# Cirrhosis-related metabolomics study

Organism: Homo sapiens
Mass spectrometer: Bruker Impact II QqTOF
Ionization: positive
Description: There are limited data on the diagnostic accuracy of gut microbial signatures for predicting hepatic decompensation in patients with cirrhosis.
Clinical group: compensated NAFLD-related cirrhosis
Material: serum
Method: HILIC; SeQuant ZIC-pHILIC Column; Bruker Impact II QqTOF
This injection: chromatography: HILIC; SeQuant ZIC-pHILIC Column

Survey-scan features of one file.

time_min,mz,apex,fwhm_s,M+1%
28.49,457.232,6.0e2,3,-
28.50,122.080,4.2e2,6,-
28.52,311.201,1.5e3,9,-
28.52,315.230,1.4e3,7,-
28.54,433.235,9.5e2,75,-
28.54,456.311,5.4e2,14,-
28.54,268.014,5.1e2,5,-
28.57,429.281,8.4e2,32,-
28.57,116.070,7.0e2,23,-
28.59,315.232,1.4e3,83,-
28.60,432.241,6.6e2,10,-
28.60,166.966,4.5e2,5,-
28.60,412.255,8.1e2,21,-
28.63,454.293,1.2e3,35,-
28.63,453.280,6.2e2,38,-
28.63,329.210,5.8e2,10,-
28.63,663.456,6.1e2,25,-
28.63,457.229,5.4e2,5,-
28.65,661.230,5.4e2,9,-
28.67,79.075,5.2e2,6,-
28.68,419.257,7.3e2,19,-
28.76,394.247,5.9e2,3,-
28.77,453.281,6.9e2,4,-
28.79,437.266,1.3e3,111,-
28.79,456.310,6.6e2,7,-
28.79,312.203,4.4e2,9,-
28.81,457.235,5.0e2,11,-
28.81,200.163,4.6e2,3,-
28.83,394.244,7.7e2,71,-
28.83,387.940,6.1e2,7,-
28.83,313.273,4.8e2,9,-
28.86,136.061,3.7e2,4,-
28.87,115.111,5.1e2,4,-
28.87,436.252,5.0e2,6,-
28.89,419.258,6.8e2,8,-
28.90,387.942,7.0e2,9,-
28.94,268.014,4.8e2,7,-
28.95,164.969,1.1e3,24,-
28.95,90.055,6.4e2,10,-
28.97,166.965,5.9e2,9,-
28.99,104.071,5.4e2,20,-
29.00,149.021,5.1e2,4,-
29.01,456.306,4.6e2,6,-
29.01,72.081,7.3e2,34,-
29.05,663.451,5.6e2,13,-
29.05,200.163,5.3e2,13,-
29.07,151.095,6.4e2,4,-
29.07,454.295,1.0e3,7,-
29.12,453.281,5.6e2,27,-
29.12,436.254,5.4e2,10,-
29.12,497.345,7.6e2,13,-
29.12,419.258,6.9e2,10,-
29.15,394.245,6.9e2,27,-
29.16,329.210,5.7e2,8,-
29.20,229.196,6.3e2,5,-
29.20,122.096,6.1e2,34,-
29.23,316.236,4.3e2,7,-
29.24,149.022,6.0e2,10,-
29.24,104.071,4.6e2,8,-
29.25,268.013,7.6e2,18,-
29.25,661.239,5.5e2,6,-
29.28,457.234,5.6e2,11,-
29.28,84.081,5.1e2,7,-
29.29,497.346,6.0e2,7,-
29.32,415.214,1.3e3,6,-
29.32,103.112,8.1e2,55,-
29.32,419.255,5.9e2,8,-
29.32,412.257,3.9e2,7,-
29.35,454.293,1.1e3,40,-
29.35,72.081,9.3e2,13,-
29.36,522.951,7.7e2,36,-
29.37,211.168,5.0e2,8,-
29.38,111.055,5.9e2,10,-
29.41,294.951,9.4e2,97,-
29.42,681.485,8.5e2,72,-
29.42,476.279,6.6e2,35,-
29.44,251.984,4.1e2,5,-
29.45,497.343,7.2e2,17,-
29.47,128.071,6.2e2,6,-
29.49,149.022,6.8e2,20,-
29.49,329.212,5.0e2,15,-
29.49,229.198,4.7e2,13,-
29.51,79.075,1.1e3,13,-
29.51,251.989,4.9e2,8,-
29.52,419.256,7.1e2,6,-
29.55,417.243,5.8e2,10,-
29.56,313.143,9.6e2,71,-
29.56,117.102,5.1e2,7,-
29.57,416.220,3.6e2,2,-
29.58,476.275,6.9e2,16,-
29.58,151.095,6.2e2,7,-
29.60,229.199,6.8e2,5,-
29.61,121.122,8.6e2,24,-
29.61,205.084,6.6e2,17,-
29.64,246.204,8.9e2,8,-
29.67,114.091,4.0e2,11,-
29.70,107.967,5.5e2,16,-
29.70,151.095,5.2e2,6,-
29.71,130.085,5.0e2,13,-
29.73,433.236,7.7e2,24,-
29.74,311.294,6.6e2,6,-
29.74,329.211,5.3e2,11,-
29.76,128.070,4.1e2,6,-
29.78,272.969,2.2e3,102,-
29.78,417.241,7.3e2,5,-
29.78,111.055,5.2e2,9,-
29.79,420.330,4.0e2,12,-
29.82,411.249,9.0e2,10,-
29.82,211.169,6.0e2,11,-
29.84,663.456,6.9e2,37,-
29.84,476.278,5.2e2,4,-
29.85,149.022,8.4e2,34,-
29.85,104.071,7.7e2,12,-
29.85,452.279,8.6e2,21,-
29.85,437.266,7.6e2,21,-
29.85,313.273,4.8e2,15,-
29.85,429.281,3.9e2,8,-
29.86,205.085,5.1e2,5,-
29.88,103.112,7.7e2,32,-
29.88,417.242,6.1e2,11,-
29.89,297.279,6.4e2,4,-
29.89,416.216,4.5e2,11,-
29.91,79.075,7.4e2,6,-
29.91,136.061,5.4e2,12,-
29.93,211.168,4.9e2,4,-
29.93,331.284,4.5e2,13,-
29.93,311.295,4.3e2,9,-
29.93,123.056,4.0e2,8,-
29.95,315.230,1.1e3,6,-
29.96,146.080,5.4e2,7,-
29.96,114.090,5.1e2,11,-
29.96,628.371,4.7e2,6,-
30.00,663.455,7.6e2,13,-
30.01,339.345,5.3e2,7,-
30.03,497.346,7.8e2,46,-
30.05,117.102,5.4e2,26,-
30.06,128.070,4.9e2,4,-
30.08,255.231,4.8e2,8,-
30.10,146.080,7.2e2,43,-
30.10,329.209,4.6e2,12,-
30.12,663.448,7.4e2,3,-
30.13,420.332,5.0e2,12,-
30.15,205.085,5.1e2,13,-
30.17,524.371,8.2e2,134,-
30.17,130.085,4.3e2,6,-
30.21,331.286,6.0e2,10,-
30.21,269.247,6.9e2,45,-
30.21,311.294,5.5e2,7,-
30.23,452.279,1.4e3,17,-
30.24,496.340,1.8e3,124,-
30.24,416.218,7.9e2,4,-
30.24,661.233,4.5e2,10,-
30.25,411.248,9.2e2,4,-
30.25,121.122,4.6e2,4,-
30.25,123.055,4.5e2,17,-
30.26,428.278,1.0e3,18,-
30.27,522.950,9.2e2,78,-
30.28,433.234,6.6e2,7,-
30.30,681.482,1.2e3,11,-
30.30,433.239,8.3e2,69,-
30.31,437.263,5.0e2,8,-
30.32,417.238,5.3e2,7,-
30.32,117.091,5.0e2,11,-
30.34,126.054,5.2e2,7,-
30.34,345.207,4.8e2,13,-
30.38,172.131,6.5e2,5,-
30.38,628.374,6.2e2,30,-
30.38,211.168,6.1e2,12,-
30.39,340.035,5.5e2,51,-
30.39,115.070,4.3e2,7,-
30.39,664.459,4.1e2,9,-
30.43,89.060,4.5e2,10,-
30.44,561.314,4.0e2,10,-
30.48,411.248,9.5e2,11,-
30.48,246.204,8.4e2,14,-
30.48,91.055,6.7e2,9,-
30.53,210.086,6.7e2,37,-
30.54,411.254,7.6e2,13,-
30.54,420.330,4.5e2,10,-
30.56,113.060,5.8e2,8,-
30.58,297.278,7.6e2,67,-
30.58,297.243,5.8e2,13,-
30.58,115.070,4.0e2,8,-
30.62,191.163,2.3e3,98,-
30.62,454.293,6.5e2,45,-
30.62,661.236,4.9e2,9,-
30.64,723.936,7.5e2,11,-
30.75,283.262,8.6e2,108,-
30.75,152.081,4.0e2,10,-
30.75,136.075,3.7e2,7,-
30.75,664.457,6.2e2,18,-
30.77,241.002,1.6e3,179,-
30.77,329.209,5.2e2,7,-
30.77,661.233,4.5e2,11,-
30.78,416.216,8.4e2,42,-
30.80,364.045,5.8e2,4,-
30.83,150.090,1.3e3,45,-
30.83,137.069,5.2e2,9,-
30.84,723.938,6.5e2,47,-
30.84,388.256,4.5e2,6,-
